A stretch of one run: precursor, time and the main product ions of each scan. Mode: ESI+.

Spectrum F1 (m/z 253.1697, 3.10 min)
peak_mz    Int.
70.0655    27
84.0810    18
109.0765   17
207.1520   17
209.1280   14
221.1275   12
225.1040   11
235.1450   22
235.1810   11
253.1705   999

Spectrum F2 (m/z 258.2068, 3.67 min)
peak_mz    Int.
70.0656    549
105.0701   666
107.0858   642
111.0803   919
113.0598   999
121.1012   592
123.0811   633
212.1075   638
214.1233   671
223.1330   624

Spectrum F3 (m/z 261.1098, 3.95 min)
peak_mz    Int.
91.0150    51
105.0700   66
107.9667   53
113.0599   88
169.0854   102
203.1180   118
216.1399   56
242.0497   52
246.1203   49
261.1102   999

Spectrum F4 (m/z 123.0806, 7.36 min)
peak_mz    Int.
59.5489    14
123.0807   999

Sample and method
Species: Homo sapiens
Acquired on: Q Exactive
Sample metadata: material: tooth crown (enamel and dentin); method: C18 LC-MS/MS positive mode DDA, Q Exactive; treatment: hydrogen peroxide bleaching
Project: phase 3 300 human teeth samples
